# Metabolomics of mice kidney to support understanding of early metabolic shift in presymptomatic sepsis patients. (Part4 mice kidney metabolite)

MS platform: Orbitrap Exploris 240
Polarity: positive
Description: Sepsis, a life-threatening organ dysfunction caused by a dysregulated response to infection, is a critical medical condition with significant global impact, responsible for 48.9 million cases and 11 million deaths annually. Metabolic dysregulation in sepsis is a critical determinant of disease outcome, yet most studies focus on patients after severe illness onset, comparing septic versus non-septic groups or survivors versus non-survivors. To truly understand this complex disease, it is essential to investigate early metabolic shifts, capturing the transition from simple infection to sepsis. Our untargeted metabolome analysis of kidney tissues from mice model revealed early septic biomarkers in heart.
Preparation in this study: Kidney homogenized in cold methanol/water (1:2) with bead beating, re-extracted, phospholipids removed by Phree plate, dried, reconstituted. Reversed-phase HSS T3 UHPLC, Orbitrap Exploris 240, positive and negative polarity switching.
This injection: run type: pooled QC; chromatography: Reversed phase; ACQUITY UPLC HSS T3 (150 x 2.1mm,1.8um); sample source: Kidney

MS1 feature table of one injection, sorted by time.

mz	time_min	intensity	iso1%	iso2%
347.208	6.09	3.1e5	-	-
563.666	6.09	2.8e5	-	-
383.190	6.09	2.3e5	-	-
772.432	6.09	2.3e5	-	-
599.391	6.10	1.6e6	37	-
630.863	6.10	1.5e6	65	-
420.911	6.10	1.2e6	65	-
609.848	6.10	8.1e5	61	-
571.286	6.10	6.8e5	-	-
349.697	6.10	5.8e5	38	-
614.342	6.10	5.0e5	112	-
529.346	6.10	4.3e5	-	-
449.261	6.10	3.2e5	-	-
388.255	6.10	3.2e5	-	-
613.329	6.10	2.8e5	-	-
646.340	6.10	2.4e5	-	-
253.152	6.11	1.6e6	-	-
359.265	6.11	1.5e6	18	-
461.334	6.11	1.1e6	23	-
354.200	6.11	1.1e6	-	-
213.160	6.11	1.0e6	-	-
574.329	6.11	7.7e5	-	-
586.339	6.11	5.6e5	66	-
277.118	6.11	4.6e5	-	-
314.207	6.11	4.4e5	-	-
185.165	6.11	4.0e5	-	-
316.127	6.11	3.6e5	-	-
113.096	6.11	2.8e5	-	-
668.029	6.11	2.8e5	96	-
135.102	6.11	2.7e5	-	-
687.348	6.11	2.5e5	-	-
676.358	6.12	2.0e6	73	-
502.290	6.12	1.6e6	48	-
290.171	6.12	1.5e6	15	-
223.108	6.12	1.2e6	-	-
601.331	6.12	9.0e5	66	-
393.222	6.12	7.2e5	-	-
261.144	6.12	6.0e5	-	-
322.176	6.12	4.8e5	-	-
375.214	6.12	3.9e5	-	-
433.302	6.12	3.0e5	-	-
222.149	6.12	2.9e5	-	-
348.177	6.14	1.2e6	-	-
83.049	6.14	1.1e6	-	-
401.251	6.14	8.9e5	-	-
158.081	6.14	7.3e5	-	-
225.121	6.14	6.9e5	-	-
484.733	6.14	6.7e5	-	-
670.020	6.14	6.4e5	115	-
408.235	6.14	5.8e5	-	-
507.309	6.14	5.1e5	-	-
458.309	6.14	4.8e5	-	-
285.124	6.14	4.0e5	-	-
576.336	6.14	3.0e5	-	-
656.343	6.14	2.6e5	96	-
474.293	6.15	2.0e6	25	-
585.292	6.15	1.7e6	75	-
640.839	6.15	1.4e6	58	-
262.119	6.15	1.2e6	-	-
276.134	6.15	1.1e6	-	-
556.831	6.15	1.1e6	56	-
314.181	6.15	1.1e6	-	-
190.107	6.15	9.2e5	-	-
602.334	6.15	9.2e5	60	-
297.154	6.15	9.1e5	-	-
283.176	6.15	8.2e5	-	-
172.097	6.15	7.7e5	-	-
684.783	6.15	7.6e5	102	-
414.236	6.15	7.4e5	83	-
212.089	6.15	7.4e5	-	-
132.102	6.15	7.2e5	-	-
557.294	6.15	6.3e5	-	-
508.275	6.15	6.0e5	-	-
616.367	6.15	4.2e5	-	-
247.129	6.15	3.9e5	-	-
520.315	6.15	3.8e5	-	-
245.092	6.15	3.5e5	-	-
501.283	6.15	2.7e5	-	-
520.255	6.15	2.7e5	-	-
622.332	6.15	2.5e5	-	-
288.192	6.15	2.4e5	-	-
393.745	6.15	2.3e5	-	-
644.337	6.16	1.6e6	35	-
387.296	6.16	1.2e6	-	-
677.390	6.16	1.2e6	96	-
227.079	6.16	1.0e6	-	-
374.169	6.16	1.0e6	-	-
146.060	6.16	9.7e5	-	-
628.360	6.16	9.6e5	69	-
405.217	6.16	7.9e5	-	-
510.261	6.16	7.9e5	-	-
417.235	6.16	7.6e5	-	-
336.232	6.16	6.5e5	-	-
433.243	6.16	6.0e5	-	-
400.201	6.16	5.3e5	-	-
283.129	6.16	5.1e5	-	-
257.173	6.16	4.9e5	-	-
698.731	6.16	4.8e5	94	-
508.544	6.16	4.8e5	44	-
331.198	6.16	4.5e5	-	-
508.795	6.16	4.4e5	-	-
483.315	6.16	4.3e5	-	-
305.022	6.16	3.7e5	-	-
563.797	6.16	3.5e5	55	-
181.061	6.16	3.3e5	-	-
419.244	6.16	3.0e5	-	-
487.240	6.16	2.6e5	-	-
324.190	6.16	2.4e5	-	-
368.229	6.17	1.3e6	-	-
554.797	6.17	9.5e5	60	-
487.324	6.17	7.9e5	-	-
527.781	6.17	7.7e5	102	-
130.086	6.17	6.7e5	-	-
535.796	6.17	5.5e5	-	-
328.732	6.17	4.8e5	-	-
477.329	6.17	4.7e5	-	-
72.081	6.17	4.6e5	-	-
336.179	6.17	3.8e5	-	-
241.658	6.17	3.8e5	-	-
482.309	6.17	3.3e5	-	-
671.351	6.17	3.1e5	-	-
251.137	6.17	2.6e5	-	-
761.413	6.17	2.6e5	-	-
312.153	6.18	1.1e6	-	-
269.147	6.18	1.0e6	-	-
434.256	6.18	5.5e5	47	-
827.407	6.18	5.5e5	158	-
574.952	6.18	4.5e5	-	-
621.058	6.18	4.5e5	-	-
134.081	6.18	4.3e5	-	-
575.768	6.18	4.1e5	-	-
425.583	6.18	3.7e5	-	-
201.123	6.18	3.6e5	-	-
563.623	6.18	3.4e5	-	-
199.058	6.18	3.2e5	-	-
259.105	6.19	1.5e6	-	-
117.055	6.19	1.1e6	-	-
475.251	6.19	1.1e6	-	-
497.233	6.19	1.0e6	-	-
192.069	6.19	5.6e5	-	-
144.065	6.19	5.3e5	-	-
185.128	6.19	4.9e5	-	-
214.051	6.19	3.4e5	-	-
209.138	6.19	3.2e5	-	-
120.081	6.19	3.2e5	-	-
361.208	6.19	2.4e5	-	-
289.116	6.20	2.0e6	-	-
594.847	6.20	1.3e6	62	-
692.918	6.20	1.1e6	71	-
382.227	6.20	1.1e6	47	-
439.267	6.20	9.9e5	-	-
393.727	6.20	7.3e5	-	-
410.719	6.20	7.2e5	-	-
304.187	6.20	6.4e5	-	-
326.169	6.20	6.1e5	-	-
444.318	6.20	4.3e5	-	-
432.246	6.20	4.1e5	-	-
820.436	6.20	3.9e5	101	-
249.123	6.20	3.9e5	-	-
454.227	6.20	3.2e5	-	-
401.204	6.20	3.2e5	-	-
615.830	6.20	3.0e5	-	-
214.107	6.20	2.9e5	-	-
818.496	6.20	2.7e5	128	-
593.345	6.21	1.6e6	90	-
243.134	6.21	1.1e6	-	-
265.122	6.21	1.0e6	-	-
261.145	6.21	7.3e5	-	-
379.877	6.21	6.6e5	82	-
402.235	6.21	6.4e5	-	-
371.229	6.21	5.8e5	-	-
373.245	6.21	5.4e5	-	-
424.217	6.21	4.8e5	-	-
735.402	6.21	4.7e5	94	-
580.334	6.21	4.5e5	36	-
773.367	6.21	4.3e5	-	-
391.237	6.21	4.2e5	-	-
371.716	6.21	3.9e5	-	-
583.976	6.21	2.9e5	-	-
704.822	6.21	2.6e5	-	-
490.604	6.21	2.5e5	-	-
599.391	6.22	1.8e6	38	8
584.377	6.22	1.3e6	-	-
233.150	6.22	1.3e6	-	-
549.986	6.22	9.4e5	75	-
658.313	6.22	7.9e5	80	-
292.692	6.22	7.7e5	-	-
472.325	6.22	7.4e5	-	-
339.164	6.22	7.3e5	-	-
472.240	6.22	6.5e5	35	-
317.182	6.22	5.4e5	-	-
515.580	6.22	4.8e5	107	-
843.141	6.22	4.0e5	146	-
531.772	6.22	4.0e5	-	-
316.176	6.22	3.6e5	-	-
559.322	6.22	3.5e5	-	-
621.766	6.22	3.2e5	82	-
160.097	6.22	3.2e5	-	-
83.049	6.22	3.0e5	-	-
360.217	6.22	2.4e5	-	-
509.794	6.23	1.8e6	61	-
389.240	6.23	9.7e5	-	-
308.197	6.23	9.7e5	-	-
415.261	6.23	7.9e5	-	-
635.368	6.23	7.3e5	66	-
411.222	6.23	6.9e5	-	-
360.202	6.23	6.9e5	-	-
485.268	6.23	5.9e5	58	-
439.210	6.23	5.5e5	98	-
486.050	6.23	4.2e5	-	-
456.268	6.23	3.9e5	59	-
485.800	6.23	3.9e5	-	-
632.608	6.23	3.8e5	98	-
520.785	6.23	3.1e5	-	-
743.181	6.23	2.8e5	-	-
463.764	6.23	2.6e5	-	-
375.224	6.23	2.6e5	-	-
338.171	6.23	2.5e5	-	-
324.156	6.25	1.3e6	-	-
147.076	6.25	1.1e6	-	-
500.356	6.25	8.4e5	-	-
288.155	6.25	8.1e5	-	-
312.153	6.25	8.0e5	-	-
310.137	6.25	7.3e5	-	-
346.137	6.25	7.2e5	-	-
290.171	6.25	7.0e5	-	-
387.297	6.25	6.4e5	-	-
607.865	6.25	5.5e5	-	-
673.425	6.25	4.3e5	-	-
576.829	6.25	4.0e5	-	-
332.182	6.25	3.5e5	-	-
353.179	6.25	2.5e5	-	-
503.282	6.25	2.4e5	-	-
314.208	6.26	1.3e6	-	-
515.794	6.26	5.6e5	-	-
580.807	6.26	5.5e5	56	-
372.187	6.26	5.1e5	-	-
692.741	6.26	4.3e5	-	-
602.315	6.26	3.9e5	-	-
681.353	6.26	3.8e5	-	-
410.201	6.26	3.8e5	-	-
688.405	6.26	3.6e5	-	-
614.797	6.26	3.3e5	-	-
343.198	6.26	3.0e5	-	-
754.425	6.26	2.8e5	-	-
366.166	6.26	2.4e5	-	-
508.272	6.27	2.1e6	87	-
185.128	6.27	1.8e6	-	-
239.137	6.27	1.4e6	-	-
761.905	6.27	9.9e5	90	-
604.831	6.27	9.1e5	75	-
413.201	6.27	8.4e5	-	-
523.293	6.27	8.1e5	63	-
540.315	6.27	5.8e5	-	-
391.219	6.27	5.3e5	-	-
363.243	6.27	5.0e5	-	-
282.142	6.27	4.3e5	-	-
530.295	6.27	4.1e5	-	-
607.273	6.27	3.9e5	-	-
157.134	6.27	3.7e5	-	-
579.324	6.27	3.2e5	-	-
484.760	6.27	3.2e5	-	-
281.113	6.28	2.0e6	-	-
634.342	6.28	9.7e5	79	-
297.144	6.28	4.1e5	-	-
209.138	6.28	3.6e5	-	-
202.107	6.28	3.0e5	-	-
318.185	6.28	2.7e5	-	-
801.409	6.28	2.3e5	-	-
483.620	6.29	1.2e6	77	-
553.278	6.29	1.0e6	77	-
320.164	6.29	7.4e5	-	-
359.229	6.29	7.4e5	-	-
329.218	6.29	7.1e5	-	-
581.989	6.29	6.7e5	92	-
403.219	6.29	6.6e5	23	-
362.218	6.29	4.9e5	-	-
451.267	6.29	4.3e5	-	-
216.123	6.29	4.0e5	-	-
502.324	6.29	3.7e5	-	-
829.413	6.29	3.6e5	88	-
356.224	6.29	2.9e5	-	-
357.213	6.29	2.5e5	-	-
606.323	6.30	1.6e6	57	-
625.003	6.30	1.6e6	90	-
527.355	6.30	1.2e6	27	-
577.291	6.30	1.2e6	59	-
293.150	6.30	1.1e6	-	-
532.292	6.30	6.8e5	-	-
316.187	6.30	6.6e5	-	-
304.187	6.30	6.3e5	-	-
570.804	6.30	6.0e5	58	-
386.756	6.30	5.1e5	-	-
724.926	6.30	4.2e5	-	-
227.175	6.30	3.9e5	-	-
326.169	6.30	3.7e5	-	-
641.646	6.30	3.1e5	-	-
371.193	6.30	3.1e5	-	-
761.363	6.30	2.7e5	86	-
122.096	6.30	2.7e5	-	-
358.207	6.31	1.3e6	-	-
481.941	6.31	1.3e6	129	-
648.682	6.31	1.1e6	120	-
743.456	6.31	1.1e6	112	-
722.408	6.31	1.1e6	75	-
539.302	6.31	9.8e5	76	-
324.190	6.31	9.7e5	-	-
780.942	6.31	9.2e5	83	-
430.266	6.31	7.9e5	-	-
490.910	6.31	7.7e5	82	-
160.097	6.31	7.6e5	-	-
76.039	6.31	7.5e5	-	-
509.299	6.31	4.9e5	-	-
688.363	6.31	3.4e5	-	-
566.336	6.31	3.2e5	-	-
294.861	6.31	3.2e5	46	-
624.344	6.31	2.7e5	124	-
610.346	6.31	2.6e5	-	-
441.788	6.32	1.6e6	50	-
500.356	6.32	1.5e6	21	-
239.137	6.32	1.1e6	-	-
213.160	6.32	1.0e6	-	-
554.312	6.32	1.0e6	102	-
467.562	6.32	9.8e5	80	-
330.142	6.32	9.4e5	-	-
687.032	6.32	6.9e5	88	-
642.315	6.32	6.9e5	-	-
289.116	6.32	6.5e5	-	-
359.265	6.32	6.1e5	-	-
132.102	6.32	6.0e5	-	-
269.126	6.32	5.8e5	-	-
409.208	6.32	5.1e5	-	-
700.840	6.32	4.9e5	79	-
185.165	6.32	4.7e5	-	-
331.095	6.32	4.3e5	-	-
390.211	6.32	3.6e5	-	-
104.070	6.32	3.3e5	-	-
723.376	6.32	2.6e5	-	-
338.171	6.32	2.5e5	-	-
295.165	6.33	1.5e6	-	-
659.614	6.33	1.4e6	44	-
300.192	6.33	1.3e6	15	-
460.313	6.33	1.0e6	-	-
659.864	6.33	9.4e5	-	-
673.039	6.33	9.2e5	99	-
379.712	6.33	9.1e5	-	-
264.181	6.33	6.6e5	-	-
612.845	6.33	6.1e5	72	-
878.813	6.33	3.4e5	121	-
250.681	6.33	3.0e5	-	-
488.788	6.33	2.5e5	-	-
531.315	6.33	2.4e5	-	-
898.632	6.34	1.3e6	-	-
898.832	6.34	1.2e6	-	-
899.032	6.34	9.5e5	-	-
557.949	6.34	9.2e5	88	-
898.431	6.34	8.4e5	-	-
593.780	6.34	7.1e5	60	-
899.232	6.34	6.5e5	-	-
387.272	6.34	5.3e5	-	-
453.231	6.34	4.6e5	-	-
689.407	6.34	4.3e5	-	-
353.722	6.34	3.6e5	-	-
898.232	6.34	3.3e5	-	-
183.102	6.34	2.9e5	-	-
462.272	6.34	2.8e5	-	-
130.159	6.36	1.9e6	-	-
573.814	6.36	1.4e6	62	-
459.941	6.36	8.2e5	101	-
678.339	6.36	8.2e5	88	-
292.129	6.36	7.8e5	-	-
561.958	6.36	4.7e5	86	-
407.767	6.36	4.2e5	-	-
633.678	6.36	3.7e5	79	-
546.269	6.36	3.4e5	-	-
521.597	6.36	2.9e5	-	-
418.265	6.36	2.5e5	-	-
330.202	6.36	2.4e5	-	-
694.905	6.36	2.4e5	-	-
627.591	6.37	2.1e6	42	-
299.700	6.37	2.0e6	32	-
327.202	6.37	1.8e6	-	-
460.241	6.37	1.6e6	-	-
627.340	6.37	1.6e6	-	-
590.334	6.37	1.3e6	81	-
726.895	6.37	1.1e6	79	-
452.255	6.37	1.0e6	40	-
620.375	6.37	8.3e5	-	-
467.734	6.37	7.9e5	42	-
593.317	6.37	7.1e5	-	-
482.223	6.37	6.5e5	-	-
503.325	6.37	6.3e5	-	-
187.108	6.37	6.1e5	-	-
821.445	6.37	5.8e5	125	-
547.965	6.37	5.0e5	93	-
395.727	6.37	3.8e5	-	-
564.353	6.37	3.7e5	-	-
472.265	6.37	3.2e5	77	-
423.223	6.37	2.6e5	-	-
781.392	6.37	2.6e5	94	-
